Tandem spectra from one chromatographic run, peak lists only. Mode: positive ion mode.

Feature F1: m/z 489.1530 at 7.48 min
111.0829 = 9.58; 149.0165 = 23.16; 149.0258 = 30.76; 160.1307 = 8.94; 189.0546 = 28.08; 207.0677 = 100.00; 221.1212 = 13.40; 221.1764 = 9.15; 255.1116 = 8.09; 265.1053 = 11.28; 265.1230 = 8.30; 297.0361 = 12.77; 297.0557 = 9.36; 349.1078 = 16.17; 349.1221 = 29.30; 355.0828 = 53.61; 367.1186 = 8.30; 373.1366 = 11.91; 386.1902 = 8.72; 390.2142 = 8.72; 396.2065 = 8.09; 402.1268 = 15.11; 406.2579 = 7.66; 407.2209 = 8.94; 448.3472 = 8.09; 453.3292 = 9.36; 469.7639 = 16.81; 472.2949 = 7.87

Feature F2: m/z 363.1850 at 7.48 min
83.0871 = 3.65; 93.0678 = 4.46; 106.0384 = 4.05; 133.1032 = 6.37; 138.0720 = 4.25; 149.0278 = 100.00; 155.0921 = 3.85; 189.0553 = 13.16; 189.0660 = 6.09; 207.0635 = 23.60; 207.0768 = 3.85; 208.0659 = 5.77; 262.0758 = 6.79; 262.1538 = 3.75; 264.1472 = 5.47; 265.1158 = 5.07; 275.1968 = 11.65; 276.1910 = 4.76; 279.1523 = 4.25; 281.1540 = 4.86; 301.2124 = 4.43; 304.1965 = 5.77; 307.1309 = 4.15; 322.1116 = 6.08; 345.2027 = 11.22; 345.2212 = 11.06; 345.2559 = 3.65; 363.1814 = 8.75

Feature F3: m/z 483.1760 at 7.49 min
114.0953 = 30.34; 149.0220 = 51.92; 161.1391 = 33.04; 175.1214 = 27.64; 183.1185 = 22.25; 193.0864 = 22.25; 199.0859 = 47.17; 215.0871 = 43.82; 215.1009 = 29.65; 219.1139 = 82.24; 225.1235 = 59.30; 238.1474 = 100.00; 249.1606 = 31.00; 259.1292 = 46.52; 273.1510 = 22.92; 285.7510 = 37.74; 305.1006 = 89.53; 305.1102 = 43.56; 340.2232 = 30.34; 340.2701 = 75.47; 358.2253 = 27.64; 367.1126 = 32.35; 373.0883 = 23.58; 383.1840 = 62.69; 395.2556 = 29.65; 425.1512 = 28.99; 456.2551 = 64.05; 466.2098 = 31.00

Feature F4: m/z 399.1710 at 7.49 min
110.0385 = 3.54; 130.0726 = 3.54; 149.0236 = 6.99; 149.0331 = 5.66; 193.0536 = 8.94; 206.8995 = 6.11; 207.0597 = 7.17; 211.0570 = 4.49; 211.0669 = 4.04; 211.0908 = 3.45; 211.1157 = 3.54; 225.0736 = 4.25; 230.0564 = 4.07; 243.0858 = 3.89; 243.1075 = 4.77; 253.0710 = 8.40; 271.0772 = 3.97; 271.0880 = 7.62; 281.1345 = 22.47; 282.1390 = 3.59; 282.1478 = 8.51; 283.1072 = 3.45; 283.1190 = 7.40; 327.1193 = 3.49; 327.1458 = 100.00; 327.2083 = 3.27; 328.1451 = 9.11; 359.1865 = 9.56

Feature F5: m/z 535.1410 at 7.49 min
111.0489 = 13.10; 137.0988 = 12.71; 149.0237 = 21.05; 175.1182 = 13.90; 193.0970 = 13.51; 201.1153 = 13.10; 247.0656 = 20.66; 265.1040 = 100.00; 265.1181 = 67.94; 299.1093 = 17.48; 305.0993 = 21.33; 307.1015 = 19.99; 313.1443 = 14.30; 350.1660 = 25.01; 362.2465 = 13.10; 399.1354 = 13.51; 419.2095 = 19.85; 432.2107 = 20.26; 435.1246 = 25.42; 437.1248 = 17.87; 454.2122 = 19.85; 477.1217 = 16.28; 485.3897 = 15.49; 493.3304 = 16.28; 494.1756 = 28.60; 494.1983 = 20.66; 509.2942 = 26.21; 517.2897 = 18.67

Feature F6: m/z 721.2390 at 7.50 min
112.1157 = 2.10; 204.9760 = 2.63; 261.1268 = 1.80; 264.1541 = 1.80; 265.1262 = 3.76; 273.0472 = 1.80; 336.0279 = 1.80; 345.1109 = 1.80; 350.1922 = 2.28; 365.1368 = 2.48; 436.0963 = 2.26; 440.0720 = 1.80; 455.1999 = 2.10; 468.2303 = 1.80; 476.1570 = 2.18; 496.7631 = 2.86; 505.9888 = 1.88; 534.8685 = 1.88; 535.0042 = 1.95; 566.1714 = 1.88; 577.2371 = 2.03; 601.2086 = 3.83; 604.1990 = 2.48; 655.5983 = 2.10; 668.2098 = 5.71; 697.3914 = 1.95; 712.9842 = 2.10; 721.2456 = 100.00

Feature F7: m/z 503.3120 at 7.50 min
114.0925 = 7.33; 189.0549 = 8.08; 204.1109 = 6.14; 207.0678 = 8.38; 228.1680 = 6.89; 263.1011 = 12.98; 265.1053 = 14.82; 275.2255 = 5.84; 276.1444 = 6.89; 276.1768 = 5.54; 279.1219 = 11.08; 281.0851 = 6.29; 305.0997 = 10.63; 323.1595 = 5.84; 324.3027 = 7.48; 342.6899 = 8.08; 347.7332 = 5.99; 364.2148 = 5.84; 381.8081 = 5.84; 397.3115 = 5.84; 399.1319 = 6.59; 403.2935 = 6.29; 421.2291 = 5.54; 428.8439 = 6.89; 429.1394 = 6.14; 461.2040 = 5.39; 469.2423 = 8.08; 503.3126 = 100.00

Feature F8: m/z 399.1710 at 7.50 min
91.0560 = 4.38; 110.0354 = 2.66; 147.9373 = 3.33; 149.0239 = 20.54; 181.0817 = 3.90; 193.0481 = 3.90; 207.0587 = 4.02; 207.0685 = 3.33; 218.0081 = 2.76; 223.1416 = 2.95; 225.0749 = 13.50; 234.1952 = 3.33; 259.1579 = 2.95; 271.0724 = 4.46; 277.1198 = 3.04; 281.1407 = 17.88; 282.1354 = 4.18; 283.1157 = 8.98; 283.1234 = 3.08; 327.1426 = 100.00; 328.1432 = 5.61; 336.1678 = 2.76; 341.0817 = 6.09; 343.1487 = 5.80; 355.2573 = 3.61; 358.2060 = 2.85; 359.1940 = 3.14; 367.1493 = 4.09

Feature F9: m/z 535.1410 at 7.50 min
171.1232 = 37.57; 182.0819 = 18.01; 185.0572 = 14.56; 207.0668 = 40.23; 207.0841 = 28.85; 229.0453 = 33.70; 229.0554 = 14.56; 243.1104 = 31.43; 265.1072 = 100.00; 279.1539 = 41.40; 287.1572 = 17.25; 297.1318 = 16.09; 307.1163 = 23.38; 326.0265 = 14.95; 343.2572 = 22.62; 386.1615 = 19.93; 387.1492 = 16.87; 390.6906 = 18.78; 404.1559 = 42.15; 431.1002 = 26.44; 435.1274 = 21.07; 435.1449 = 25.32; 451.2783 = 16.87; 460.2212 = 15.33; 477.1252 = 17.63; 478.2122 = 33.33; 494.1202 = 38.31; 519.5912 = 20.70

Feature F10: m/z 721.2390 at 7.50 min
148.0589 = 9.02; 154.0572 = 10.22; 207.0597 = 11.13; 207.0732 = 10.22; 215.0972 = 8.42; 266.1104 = 12.93; 285.1342 = 7.52; 306.1012 = 9.93; 311.1786 = 7.52; 333.1464 = 12.04; 397.1354 = 7.52; 402.2075 = 7.52; 435.1568 = 7.52; 436.1383 = 8.12; 486.9936 = 7.82; 559.2654 = 18.94; 571.7128 = 7.82; 627.0730 = 8.42; 633.2850 = 13.24; 638.9830 = 8.42; 646.2115 = 8.42; 675.2918 = 7.82; 675.3263 = 13.24; 687.8593 = 12.63; 696.3181 = 11.73; 704.2709 = 8.42; 704.4200 = 19.85; 721.2300 = 100.00

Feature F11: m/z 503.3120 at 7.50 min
67.0567 = 3.32; 147.1262 = 3.40; 156.0676 = 2.95; 163.0791 = 4.61; 176.0080 = 4.53; 230.0543 = 3.70; 248.1080 = 3.40; 265.1122 = 3.25; 265.1279 = 3.32; 265.1694 = 3.70; 266.1135 = 5.74; 266.2190 = 3.16; 280.1058 = 2.95; 280.1455 = 3.55; 328.8036 = 4.00; 329.1642 = 3.17; 351.1614 = 3.10; 356.0886 = 2.95; 375.3244 = 4.21; 401.3872 = 3.55; 422.1347 = 3.10; 433.1088 = 3.70; 445.2592 = 4.15; 463.1915 = 3.70; 486.1560 = 3.10; 492.4149 = 6.20; 494.7634 = 3.25; 503.3190 = 100.00

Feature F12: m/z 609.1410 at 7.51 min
127.0172 = 2.20; 149.0175 = 5.66; 149.0251 = 10.72; 171.0045 = 7.71; 171.0141 = 5.08; 207.0643 = 36.82; 229.0471 = 100.00; 229.0713 = 2.56; 230.0512 = 6.64; 265.1063 = 76.94; 266.1113 = 7.36; 266.1356 = 2.29; 267.1187 = 1.84; 325.1440 = 2.87; 326.1916 = 1.93; 345.0618 = 2.17; 367.1775 = 2.42; 385.0927 = 3.99; 403.1008 = 6.22; 435.1955 = 2.42; 450.1646 = 2.29; 461.1447 = 5.47; 469.7167 = 1.61; 474.1962 = 1.70; 479.4120 = 3.45; 509.1391 = 2.06; 563.2408 = 2.50; 597.5834 = 2.20

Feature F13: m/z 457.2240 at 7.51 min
73.0298 = 4.43; 116.0349 = 13.59; 116.0420 = 4.43; 151.1181 = 3.62; 183.1138 = 4.53; 189.0510 = 3.09; 189.0595 = 5.83; 193.1322 = 3.72; 198.1124 = 12.54; 207.0622 = 6.94; 209.0856 = 3.72; 222.1009 = 3.02; 232.2070 = 3.32; 254.0746 = 4.93; 254.9738 = 3.22; 265.1056 = 22.17; 265.1191 = 7.75; 274.1951 = 100.00; 275.1906 = 4.76; 275.2061 = 7.81; 297.7203 = 3.42; 304.1771 = 6.14; 305.1819 = 6.44; 385.2717 = 6.54; 411.2162 = 3.42; 417.1493 = 7.34; 417.2247 = 6.14; 457.2192 = 13.88

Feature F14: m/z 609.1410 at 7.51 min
110.1182 = 4.84; 146.0721 = 3.29; 149.0149 = 3.33; 149.0260 = 9.35; 149.0894 = 2.39; 171.0002 = 3.69; 171.0139 = 6.14; 180.0435 = 2.00; 207.0586 = 3.99; 207.0698 = 6.04; 208.0711 = 2.54; 229.0473 = 100.00; 230.0538 = 11.73; 265.1085 = 57.15; 266.1099 = 6.12; 285.1431 = 2.45; 310.1484 = 2.29; 329.1902 = 1.90; 340.0536 = 2.54; 385.0935 = 3.09; 385.1727 = 2.99; 403.0979 = 3.74; 403.1167 = 3.44; 429.7454 = 2.49; 461.1571 = 4.04; 564.2405 = 2.09; 566.3577 = 4.79; 604.1154 = 2.59

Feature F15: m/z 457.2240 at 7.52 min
116.0323 = 5.91; 133.0872 = 2.61; 140.0767 = 3.09; 149.0226 = 4.06; 189.0576 = 3.85; 207.0771 = 7.08; 212.0840 = 4.40; 218.1258 = 4.33; 219.0450 = 9.41; 224.0991 = 2.61; 231.1006 = 5.15; 235.0995 = 3.16; 253.0596 = 2.68; 257.1425 = 3.64; 265.1110 = 10.72; 271.1361 = 3.16; 274.1960 = 100.00; 275.1994 = 11.13; 276.1950 = 2.82; 313.0992 = 3.23; 322.1604 = 3.85; 370.2657 = 3.23; 371.1876 = 3.64; 373.1253 = 2.82; 375.1171 = 3.23; 381.0577 = 2.85; 412.1750 = 3.50; 417.1950 = 4.33

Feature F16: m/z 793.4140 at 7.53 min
241.0993 = 3.58; 264.0252 = 2.82; 270.0757 = 3.68; 274.1742 = 2.82; 295.1569 = 2.71; 329.0938 = 2.93; 419.1140 = 4.23; 463.7233 = 2.71; 482.3437 = 2.82; 509.2025 = 2.82; 516.1188 = 2.71; 547.0601 = 2.71; 569.2570 = 4.77; 589.1942 = 2.71; 659.5245 = 3.03; 677.3383 = 3.03; 693.5322 = 4.12; 702.2817 = 3.25; 702.3040 = 2.82; 703.6291 = 3.79; 704.3211 = 3.79; 737.2146 = 2.71; 747.3030 = 3.25; 758.5624 = 3.79; 776.2881 = 4.98; 776.4071 = 4.12; 787.0825 = 3.79; 793.4158 = 100.00

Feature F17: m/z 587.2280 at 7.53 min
131.0534 = 30.73; 144.0726 = 27.24; 149.0238 = 15.17; 157.0502 = 25.85; 177.1058 = 20.62; 193.1251 = 18.28; 205.1429 = 19.06; 207.0693 = 100.00; 208.0799 = 18.68; 209.0940 = 15.56; 216.1794 = 14.39; 229.0542 = 41.49; 265.1052 = 26.06; 301.0796 = 19.06; 301.1628 = 22.17; 320.2194 = 14.78; 400.7051 = 19.44; 413.1280 = 17.90; 439.0887 = 16.48; 439.1034 = 25.16; 439.1174 = 18.66; 440.1095 = 14.78; 478.2204 = 17.90; 506.2979 = 15.17; 514.3264 = 15.17; 542.2524 = 17.51; 569.1639 = 18.68; 571.2864 = 16.73

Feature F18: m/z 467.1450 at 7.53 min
99.0141 = 8.86; 129.0637 = 10.92; 129.0787 = 22.42; 149.0277 = 63.77; 157.0677 = 18.88; 170.9991 = 9.15; 171.0380 = 11.80; 175.0806 = 10.03; 207.0647 = 100.00; 215.0993 = 12.99; 236.1219 = 10.92; 236.1389 = 9.74; 260.0841 = 10.33; 261.1520 = 9.74; 265.1057 = 11.21; 268.7174 = 12.40; 324.2763 = 11.21; 351.1543 = 10.03; 392.1072 = 10.03; 407.2747 = 11.51; 412.2153 = 11.80; 413.2336 = 10.03; 427.1700 = 9.44; 430.2202 = 10.63; 432.3021 = 17.71; 433.7674 = 15.34; 446.8332 = 9.44; 450.2196 = 9.74

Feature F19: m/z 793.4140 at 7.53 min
127.0403 = 2.37; 141.0308 = 2.11; 149.0237 = 2.37; 291.1271 = 2.28; 310.1670 = 2.37; 327.1796 = 2.96; 379.1859 = 3.38; 393.2818 = 3.21; 427.2233 = 3.12; 476.3096 = 2.03; 520.1619 = 2.20; 544.9612 = 2.79; 568.2443 = 3.97; 636.8110 = 2.03; 653.1871 = 6.42; 661.9772 = 2.53; 679.3074 = 4.14; 691.8393 = 2.45; 694.6720 = 3.21; 697.1452 = 2.96; 713.2777 = 2.79; 722.3742 = 4.73; 746.3872 = 2.03; 749.2375 = 3.04; 759.3061 = 4.05; 781.9697 = 2.37; 788.7589 = 2.03; 793.4200 = 100.00

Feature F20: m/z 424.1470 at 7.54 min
68.0379 = 26.05; 100.0823 = 26.57; 139.0757 = 45.32; 165.1186 = 28.66; 219.0311 = 53.64; 223.1483 = 18.04; 224.9853 = 17.18; 230.1679 = 22.39; 239.1405 = 32.83; 241.2274 = 56.78; 265.0481 = 17.18; 267.2380 = 32.83; 279.1443 = 25.00; 297.0826 = 28.66; 307.1006 = 18.24; 321.1380 = 22.93; 323.1463 = 20.32; 325.1531 = 32.30; 326.1373 = 43.75; 327.0742 = 31.76; 378.1769 = 73.11; 381.3160 = 25.00; 384.1505 = 24.48; 396.1558 = 26.32; 396.1704 = 28.66; 397.1978 = 23.96; 406.1625 = 100.00; 406.2010 = 45.32

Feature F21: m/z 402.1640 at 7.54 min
133.1107 = 10.92; 150.0637 = 40.33; 168.0652 = 23.72; 168.0729 = 16.24; 175.0322 = 11.52; 180.1054 = 89.45; 199.0767 = 18.49; 202.9868 = 10.92; 204.1400 = 12.13; 207.0648 = 20.34; 219.1678 = 11.52; 221.1681 = 14.86; 222.1484 = 18.49; 227.0752 = 16.08; 232.1275 = 23.33; 232.1356 = 56.25; 242.0842 = 10.92; 249.1231 = 16.67; 250.1433 = 100.00; 251.1478 = 23.96; 253.0617 = 16.37; 256.1343 = 11.22; 265.0827 = 11.52; 270.0775 = 35.18; 339.2487 = 21.23; 348.1939 = 11.22; 352.1711 = 14.26; 361.2519 = 11.22

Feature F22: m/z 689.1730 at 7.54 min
74.0679 = 80.75; 121.0370 = 78.74; 149.0269 = 45.44; 207.0705 = 100.00; 244.1827 = 35.35; 251.0902 = 59.50; 252.1065 = 34.34; 265.1050 = 95.03; 265.1185 = 88.87; 266.1143 = 35.35; 319.2331 = 41.42; 328.1058 = 69.69; 335.1174 = 38.36; 357.1703 = 51.51; 427.1175 = 33.33; 445.8637 = 35.35; 479.1408 = 39.37; 541.1758 = 32.33; 561.2887 = 30.30; 567.1116 = 54.53; 589.2923 = 55.53; 600.4159 = 33.33; 608.1822 = 34.34; 618.2234 = 64.65; 624.3350 = 33.33; 658.8372 = 34.34; 671.2857 = 56.54; 672.1860 = 33.33

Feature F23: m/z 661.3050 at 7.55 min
125.0308 = 29.31; 157.0528 = 29.31; 207.0617 = 100.00; 207.0746 = 66.91; 208.0735 = 25.49; 213.1168 = 20.39; 215.1024 = 22.30; 229.0473 = 24.21; 239.1162 = 26.75; 301.1844 = 38.21; 324.0624 = 18.48; 354.6912 = 21.67; 357.6807 = 19.11; 363.1240 = 42.03; 365.1489 = 22.30; 409.1856 = 21.67; 437.2035 = 24.84; 441.1901 = 21.02; 471.1665 = 37.60; 533.2358 = 24.84; 539.1411 = 31.22; 542.2902 = 28.03; 542.3069 = 27.40; 561.6121 = 26.12; 580.1960 = 19.75; 620.2570 = 22.30; 636.5052 = 19.75; 661.3049 = 23.58

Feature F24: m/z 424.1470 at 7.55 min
81.0772 = 24.08; 139.0794 = 28.66; 144.1093 = 28.66; 149.0200 = 20.07; 205.1061 = 21.78; 208.0704 = 23.51; 219.0212 = 37.29; 226.1838 = 18.92; 241.2370 = 46.22; 251.1809 = 18.92; 252.1624 = 18.92; 280.2061 = 42.43; 281.2224 = 24.08; 297.0748 = 100.00; 297.0879 = 21.13; 326.1368 = 57.52; 326.1491 = 65.64; 327.0919 = 37.84; 327.1500 = 22.36; 339.1260 = 21.78; 342.0967 = 32.69; 342.1566 = 18.92; 342.2972 = 25.81; 347.1628 = 18.92; 384.1538 = 24.08; 396.1803 = 36.71; 406.1636 = 64.78; 406.1783 = 31.41

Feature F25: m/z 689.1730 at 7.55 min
85.0705 = 24.88; 150.0355 = 53.33; 216.0722 = 23.46; 237.0805 = 46.92; 251.0897 = 56.37; 255.0472 = 24.18; 265.1110 = 100.00; 266.1134 = 63.98; 274.0372 = 25.60; 293.0702 = 63.28; 331.1946 = 27.01; 340.1457 = 66.12; 355.0933 = 32.69; 411.2416 = 27.01; 413.1273 = 28.43; 425.0821 = 31.27; 455.1353 = 24.88; 464.1525 = 23.46; 490.1763 = 29.15; 493.1697 = 68.96; 503.2944 = 30.57; 525.3610 = 23.46; 541.1770 = 22.04; 591.1716 = 27.01; 618.2733 = 28.43; 640.3372 = 28.43; 648.1216 = 33.41; 663.1751 = 22.04

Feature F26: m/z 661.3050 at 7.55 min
149.0231 = 63.32; 165.0954 = 30.28; 175.0521 = 37.62; 207.0694 = 80.54; 208.0719 = 25.68; 211.1263 = 42.21; 215.0911 = 59.64; 229.0721 = 33.94; 231.0779 = 37.62; 263.0205 = 38.53; 265.0744 = 27.52; 265.1086 = 90.57; 265.1252 = 50.46; 303.1619 = 30.28; 489.7394 = 66.97; 535.0807 = 26.61; 537.9406 = 23.86; 538.1259 = 24.77; 539.1391 = 100.00; 539.2281 = 27.52; 541.1842 = 43.13; 553.6760 = 33.94; 574.3215 = 26.61; 605.3430 = 25.68; 622.2762 = 25.68; 627.2084 = 55.96; 627.7894 = 44.95; 653.3401 = 65.15

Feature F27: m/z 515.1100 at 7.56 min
122.1557 = 2.58; 144.0585 = 2.53; 149.0219 = 20.13; 171.0052 = 10.77; 189.0246 = 3.74; 205.0831 = 2.14; 207.0654 = 63.04; 207.0780 = 8.34; 214.0551 = 2.47; 229.0484 = 100.00; 230.0510 = 5.58; 230.0590 = 3.09; 265.1055 = 2.53; 266.1115 = 2.09; 280.1328 = 4.28; 291.0060 = 2.69; 309.1268 = 2.31; 327.0841 = 2.42; 349.1023 = 5.87; 367.1034 = 5.82; 367.1194 = 25.68; 368.1406 = 3.46; 385.1815 = 2.14; 417.1414 = 3.19; 468.2314 = 2.36; 469.2378 = 3.08; 497.2245 = 2.53; 498.2600 = 3.25

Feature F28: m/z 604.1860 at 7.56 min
149.0258 = 5.40; 157.0496 = 5.61; 189.0605 = 3.94; 207.0666 = 25.61; 215.0914 = 3.56; 215.1044 = 3.08; 229.0977 = 1.77; 247.1012 = 2.37; 265.1124 = 9.34; 276.0862 = 1.87; 278.0841 = 1.82; 297.0372 = 2.07; 307.1649 = 1.77; 327.1768 = 3.33; 355.0822 = 12.00; 356.0763 = 1.92; 356.0956 = 2.58; 413.1230 = 100.00; 414.1232 = 19.38; 414.1413 = 13.24; 438.2631 = 1.92; 459.1259 = 2.27; 460.3442 = 2.37; 480.1904 = 2.07; 557.3590 = 2.22; 567.3741 = 3.08; 587.3497 = 2.83; 588.0805 = 4.24

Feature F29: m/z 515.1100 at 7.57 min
139.8624 = 2.83; 149.0227 = 10.58; 149.0306 = 8.15; 150.0267 = 2.29; 171.0057 = 12.29; 181.1481 = 4.49; 207.0643 = 49.85; 208.0699 = 4.07; 216.1453 = 2.05; 229.0489 = 100.00; 230.0484 = 6.47; 230.0571 = 3.58; 277.1598 = 2.24; 305.1008 = 1.90; 327.1221 = 1.85; 328.1163 = 1.90; 349.1048 = 3.07; 367.1126 = 14.82; 367.1325 = 8.17; 368.1168 = 3.78; 395.0734 = 2.00; 396.0760 = 2.54; 457.2379 = 2.11; 474.1568 = 4.14; 474.3504 = 2.10; 486.2096 = 1.95; 488.2415 = 2.78; 491.4046 = 2.63

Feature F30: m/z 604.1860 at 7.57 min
137.0679 = 1.87; 149.0242 = 5.35; 157.0516 = 9.11; 207.0679 = 13.00; 207.0812 = 1.94; 215.0934 = 4.14; 233.0963 = 1.79; 251.0954 = 1.96; 265.1067 = 4.33; 270.1663 = 2.00; 297.0418 = 3.37; 354.1880 = 2.04; 355.0806 = 15.72; 356.0774 = 3.06; 412.3100 = 2.00; 413.1235 = 100.00; 414.1271 = 30.42; 421.1543 = 2.68; 523.1536 = 2.22; 524.3602 = 2.09; 525.4717 = 1.79; 546.1916 = 2.30; 557.3489 = 2.47; 573.1529 = 1.79; 577.3679 = 1.92; 587.1859 = 2.51; 587.3270 = 2.38; 604.1896 = 6.36

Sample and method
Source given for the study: cover crops
Preparation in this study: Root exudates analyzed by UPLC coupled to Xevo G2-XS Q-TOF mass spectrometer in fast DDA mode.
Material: root exudate
Dataset: CoverCrop RootExudates LCMS/MS DDA
Accession: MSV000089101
